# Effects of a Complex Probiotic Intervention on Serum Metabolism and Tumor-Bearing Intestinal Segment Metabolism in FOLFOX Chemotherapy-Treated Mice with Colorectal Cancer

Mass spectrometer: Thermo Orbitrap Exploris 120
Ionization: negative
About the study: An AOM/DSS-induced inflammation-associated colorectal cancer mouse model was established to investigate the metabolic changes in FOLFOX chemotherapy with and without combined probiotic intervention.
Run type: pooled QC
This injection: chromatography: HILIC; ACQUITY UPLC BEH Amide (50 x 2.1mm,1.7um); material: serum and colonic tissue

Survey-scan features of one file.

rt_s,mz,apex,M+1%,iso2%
107,662.255,3.1e5,-,-
107,975.570,2.9e5,-,-
107,816.573,2.4e5,-,-
107,1145.627,2.3e5,-,-
107,221.154,2.0e5,-,-
107,660.302,1.8e5,-,-
107,298.183,1.8e5,-,-
107,151.061,1.3e5,-,-
107,137.024,1.2e5,-,-
108,733.547,1.3e6,52,-
108,1101.651,9.5e5,-,-
108,636.258,7.1e5,26,45
108,666.469,6.8e5,39,-
108,614.453,4.3e5,-,-
108,614.275,4.3e5,-,-
108,701.558,4.0e5,-,-
108,566.322,4.0e5,-,-
108,1126.657,3.4e5,-,-
108,803.588,3.4e5,-,-
108,654.227,3.0e5,-,-
108,517.254,3.0e5,-,-
108,646.370,2.8e5,-,-
108,151.039,2.6e5,-,-
108,240.035,2.6e5,-,-
108,1128.673,2.5e5,-,-
108,334.160,2.3e5,-,-
108,187.097,1.9e5,-,-
108,663.277,1.7e5,-,-
108,255.046,1.4e5,-,-
108,457.234,1.5e6,30,-
108,508.338,1.4e6,26,-
108,115.040,1.1e6,-,-
108,146.965,1.0e6,-,-
108,528.308,9.4e5,-,-
108,529.299,8.6e5,-,-
108,492.344,8.5e5,26,-
108,481.234,8.3e5,-,-
108,193.050,8.3e5,-,-
108,514.305,7.6e5,22,31
108,616.292,6.9e5,-,-
108,542.322,6.5e5,-,-
108,1103.659,5.9e5,93,-
108,618.288,5.2e5,-,-
108,119.016,5.0e5,-,-
108,401.208,5.0e5,-,-
108,139.037,4.2e5,-,-
108,632.266,4.1e5,40,88
108,463.281,3.7e5,-,-
108,1083.691,3.6e5,-,-
108,76.970,3.6e5,-,-
108,215.023,3.1e5,-,-
108,576.284,3.0e5,-,-
108,307.094,2.9e5,-,-
108,630.248,2.7e5,-,-
108,159.029,2.3e5,-,-
108,145.014,2.1e5,-,-
108,142.998,1.6e5,-,-
108,295.227,1.6e5,-,-
108,356.097,1.5e5,-,-
108,541.255,1.3e5,-,-
109,544.315,1.1e6,26,37
109,459.250,5.8e5,-,-
109,97.040,5.5e5,-,-
109,624.386,4.5e5,-,-
109,664.378,4.3e5,-,-
109,614.395,4.1e5,-,-
109,259.012,3.9e5,-,-
109,639.277,3.6e5,-,-
109,620.354,3.4e5,-,-
109,792.337,3.2e5,-,-
109,571.335,2.9e5,-,-
109,643.310,2.4e5,-,-
109,1105.739,1.8e5,-,-
109,627.400,1.5e5,-,-
110,1075.635,1.6e6,105,-
110,1073.623,1.4e6,52,-
110,538.350,1.1e6,32,-
110,612.259,9.1e5,37,54
110,628.232,7.2e5,27,-
110,622.370,6.4e5,-,-
110,201.025,5.9e5,-,-
110,182.012,4.2e5,-,-
110,131.071,3.6e5,-,-
110,664.452,3.3e5,-,-
110,1047.638,2.9e5,-,-
110,768.336,2.4e5,-,-
110,680.352,1.8e5,-,-
110,641.413,1.8e5,-,-
110,1137.620,1.5e5,-,-
110,1053.656,1.8e6,49,-
110,588.258,9.2e5,-,-
110,590.254,5.3e5,-,-
110,604.233,5.1e5,-,-
110,608.355,4.8e5,43,-
110,606.230,4.5e5,-,-
110,216.123,3.6e5,-,-
110,1056.662,3.5e5,-,-
110,652.278,3.5e5,-,-
110,612.383,3.4e5,57,-
110,615.278,3.2e5,-,-
110,325.078,2.9e5,-,-
110,631.251,2.7e5,-,-
110,85.029,2.6e5,-,-
110,552.282,2.1e5,-,-
110,241.216,2.1e5,-,-
110,119.976,2.0e5,-,-
110,541.328,2.0e5,-,-
110,193.001,1.6e5,-,-
110,116.071,1.6e5,-,-
111,660.347,1.1e6,-,-
111,273.170,1.0e6,-,-
111,612.302,8.3e5,25,24
111,569.363,7.6e5,-,-
111,636.302,6.4e5,34,23
111,262.059,6.4e5,-,-
111,638.437,6.2e5,39,-
111,253.216,5.5e5,-,-
111,676.321,5.0e5,-,-
111,113.024,4.2e5,-,-
111,757.388,4.0e5,-,-
111,217.061,3.8e5,-,-
111,628.278,3.5e5,-,-
111,736.333,2.3e5,-,-
111,151.947,2.2e5,-,-
111,95.025,2.1e5,-,-
111,86.024,1.7e5,-,-
111,983.643,1.6e5,-,-
111,144.045,1.5e5,-,-
112,636.347,1.5e6,34,-
112,1019.606,1.1e6,57,27
112,151.006,1.0e6,-,-
112,226.082,8.4e5,-,-
112,461.107,6.7e5,-,-
112,598.370,6.0e5,47,-
112,652.320,6.0e5,33,-
112,995.606,5.7e5,52,-
112,161.081,5.5e5,-,-
112,1043.606,4.5e5,60,-
112,123.901,4.5e5,-,-
112,636.420,4.3e5,39,-
112,297.206,3.0e5,-,-
112,286.103,2.9e5,-,-
112,564.329,2.6e5,-,-
112,172.957,2.5e5,-,-
112,588.360,2.2e5,-,-
112,630.273,1.4e5,-,-
112,1049.682,1.6e6,70,-
112,1099.624,1.3e6,59,-
112,630.373,9.0e5,28,-
112,1124.639,8.5e5,-,-
112,156.990,7.6e5,-,-
112,277.082,7.1e5,-,-
112,155.001,6.8e5,-,-
112,156.066,6.3e5,-,-
112,1123.632,5.5e5,-,-
112,724.322,5.0e5,-,-
112,528.284,3.9e5,-,-
112,659.510,3.0e5,-,-
112,611.369,3.0e5,-,-
112,235.973,2.9e5,-,-
112,670.369,2.7e5,-,-
112,537.329,2.4e5,-,-
112,712.332,2.3e5,-,-
112,663.316,1.3e5,-,-
113,610.406,1.4e6,32,-
113,552.307,1.4e6,36,-
113,1145.677,1.1e6,65,-
113,708.347,9.4e5,51,-
113,572.347,9.1e5,22,35
113,700.320,4.3e5,-,-
113,684.303,3.8e5,-,-
113,553.334,3.0e5,-,-
113,88.040,1.9e5,-,-
114,604.322,1.6e6,-,-
114,1169.679,1.4e6,64,-
114,1127.662,9.8e5,85,-
114,1055.660,7.3e5,-,-
114,684.347,6.3e5,58,-
114,777.573,6.2e5,-,-
114,460.282,5.2e5,-,-
114,248.094,5.0e5,-,-
114,80.965,4.5e5,-,-
114,327.232,4.4e5,-,-
114,640.332,4.0e5,-,-
114,1193.672,3.9e5,-,-
114,1023.635,3.8e5,-,-
114,660.302,3.7e5,-,-
114,740.362,2.1e5,-,-
114,111.019,1.8e5,-,-
114,142.020,1.7e5,-,-
114,1147.691,1.5e6,67,-
114,664.378,1.0e6,-,-
114,282.251,8.6e5,-,-
114,103.035,7.6e5,-,-
114,869.551,7.0e5,-,-
114,288.618,5.4e5,-,-
114,610.369,4.7e5,-,-
114,624.328,3.0e5,-,-
114,114.056,2.8e5,-,-
114,233.153,1.8e5,-,-
115,1123.693,1.6e6,70,-
115,1079.667,1.5e6,71,-
115,280.235,1.1e6,-,-
115,176.038,9.9e5,-,-
115,594.375,9.3e5,-,-
115,565.360,6.2e5,-,-
115,662.361,4.4e5,-,-
115,106.041,3.9e5,-,-
116,967.549,1.8e6,37,-
116,101.061,1.2e6,-,-
116,293.175,1.1e6,21,-
116,897.541,1.1e6,88,-
116,284.266,8.6e5,-,-
116,672.371,5.3e5,-,-
116,297.242,3.5e5,-,-
116,88.004,2.9e5,-,-
116,221.389,1.6e6,-,-
116,303.232,9.5e5,28,-
116,221.640,9.4e5,-,-
116,674.386,7.3e5,-,-
117,452.277,1.6e6,-,-
117,214.021,1.6e6,-,-
117,600.327,1.1e6,35,-
117,281.238,3.0e5,-,-
118,1009.611,1.4e6,-,-
118,670.356,1.4e6,-,-
118,98.024,1.3e6,-,-
118,566.345,1.2e6,39,-
118,249.087,1.0e6,-,-
118,855.497,8.9e5,47,-
118,1034.616,8.6e5,-,-
118,782.493,6.9e5,-,-
118,544.314,6.6e5,-,-
118,158.060,6.3e5,-,-
118,214.107,6.0e5,-,-
118,1054.656,5.8e5,-,-
118,494.322,4.1e5,-,-
118,152.022,3.8e5,-,-
118,646.357,1.6e6,36,-
118,676.309,1.5e6,44,-
118,660.347,9.1e5,52,-
118,564.329,8.6e5,-,-
118,119.298,8.1e5,-,-
118,810.524,5.8e5,52,-
118,433.234,5.5e5,-,-
118,254.033,4.2e5,-,-
118,275.022,4.0e5,-,-
118,144.587,3.3e5,-,-
119,95.839,1.9e6,-,-
119,576.329,1.7e6,36,-
119,95.504,1.5e6,-,-
119,537.329,1.2e6,-,-
119,116.631,1.0e6,-,-
119,138.587,5.5e5,-,-
119,1071.658,5.4e5,53,-
119,133.050,5.1e5,-,-
119,219.174,4.3e5,-,-
119,522.260,3.2e5,-,-
119,205.028,3.2e5,-,-
119,822.376,3.1e5,-,-
119,300.065,2.3e5,-,-
120,849.542,1.0e6,-,-
120,831.499,7.7e5,55,-
120,568.394,6.1e5,-,-
120,211.108,5.3e5,-,-
120,116.742,5.3e5,-,-
120,158.082,3.8e5,-,-
120,245.092,3.7e5,-,-
120,210.016,3.1e5,-,-
120,233.154,2.3e5,-,-
120,1052.641,1.8e6,-,-
120,117.055,1.6e6,-,-
120,119.034,1.4e6,-,-
120,652.320,1.4e6,39,-
120,409.234,1.1e6,21,-
120,1047.656,1.1e6,-,-
120,494.359,7.3e5,-,-
120,559.326,6.0e5,-,-
120,612.302,5.6e5,-,-
120,904.564,5.1e5,-,-
120,503.294,4.9e5,-,-
120,999.635,4.7e5,-,-
120,87.045,4.6e5,-,-
120,989.652,3.1e5,-,-
120,761.579,3.0e5,-,-
120,154.947,2.3e5,-,-
120,125.899,2.1e5,-,-
121,798.380,1.1e6,-,-
121,151.061,1.1e6,-,-
121,528.285,8.7e5,46,-
121,498.261,7.6e5,-,-
121,395.099,6.2e5,-,-
121,303.049,5.3e5,-,-
121,809.514,4.6e5,-,-
121,808.506,4.2e5,-,-
121,800.378,3.9e5,-,-
121,201.025,3.9e5,-,-
121,825.400,3.7e5,66,-
121,109.040,3.4e5,-,-
121,186.113,2.7e5,-,-
121,305.046,2.5e5,-,-
121,205.159,1.6e5,-,-
121,236.104,1.4e5,-,-
122,570.339,8.9e5,-,-
122,466.292,8.8e5,29,-
122,582.339,8.7e5,-,-
122,171.027,8.6e5,-,-
122,247.012,5.0e5,-,-
122,330.068,4.4e5,-,-
122,461.247,2.4e5,-,-
122,411.106,1.7e5,-,-
122,389.289,1.6e5,-,-
122,249.078,9.3e5,-,-
122,561.254,9.0e5,-,-
122,929.560,6.7e5,-,-
122,577.228,6.7e5,-,-
122,534.235,6.3e5,-,-
122,588.290,6.1e5,-,-
122,516.321,5.7e5,-,-
122,543.339,4.8e5,-,-
122,617.272,4.7e5,38,-
122,502.268,4.5e5,-,-
122,329.169,4.4e5,-,-
122,550.210,4.4e5,-,-
122,217.052,3.4e5,-,-
122,231.991,3.0e5,-,-
123,612.386,1.3e6,33,-
123,466.328,1.3e6,25,-
123,474.261,7.9e5,-,-
123,537.254,5.4e5,-,-
123,277.023,5.1e5,-,-
123,146.982,4.2e5,-,-
123,510.235,3.9e5,-,-
123,174.001,3.5e5,-,-
123,632.354,3.1e5,51,-
123,464.313,2.7e5,-,-
123,215.041,2.2e5,-,-
123,235.973,1.9e5,-,-
123,313.050,1.1e5,-,-
124,307.033,1.8e6,9,-
124,923.502,9.2e5,49,-
124,610.370,8.3e5,37,-
124,291.056,5.9e5,27,-
124,450.261,5.8e5,-,-
124,925.517,4.9e5,75,-
124,270.974,4.5e5,-,-
124,656.355,3.1e5,-,-
124,288.985,2.8e5,-,-
124,279.998,1.8e5,-,-
124,252.979,1.8e5,-,-
124,419.046,1.1e5,-,-
124,195.810,1.1e6,-,-
124,197.807,1.1e6,-,-
124,115.020,1.0e6,-,-
124,71.013,9.3e5,-,-
124,179.055,6.4e5,-,-
124,199.804,5.5e5,-,-
124,507.221,5.1e5,-,-
124,901.541,4.0e5,64,-
124,119.946,3.2e5,-,-
124,791.589,2.6e5,66,-
124,263.058,2.3e5,-,-
124,305.142,2.2e5,-,-
124,219.009,2.0e5,-,-
124,313.118,1.8e5,-,-
124,448.179,1.7e5,-,-
124,255.821,1.5e5,-,-
124,283.254,1.5e5,-,-
124,121.943,1.5e5,-,-
124,298.988,1.4e5,-,-
124,189.975,1.4e5,-,-
124,846.583,1.3e5,-,-
124,239.076,1.2e5,-,-
124,219.032,1.2e5,-,-
124,925.747,1.1e5,-,-
124,309.206,1.0e5,-,-
125,672.349,6.5e5,43,-
125,438.297,4.9e5,-,-
125,279.039,3.5e5,-,-
125,397.072,2.5e5,-,-
125,162.939,1.7e5,-,-
125,257.818,1.4e5,-,-
125,189.054,1.4e5,-,-
125,135.920,1.0e5,-,-
125,377.195,1.2e6,21,-
125,190.051,6.3e5,-,-
125,114.024,2.5e5,-,-
125,642.339,2.5e5,-,-
125,297.206,1.7e5,-,-
125,148.979,1.4e5,-,-
125,279.222,1.0e5,-,-
126,648.349,8.6e5,21,-
126,417.118,5.9e5,-,-
126,330.202,5.7e5,-,-
126,295.190,1.9e5,-,-
127,618.339,7.9e5,42,-
127,620.353,1.4e5,-,-
127,222.010,1.3e5,-,-
127,467.300,1.2e5,-,-
127,254.220,9.2e4,-,-
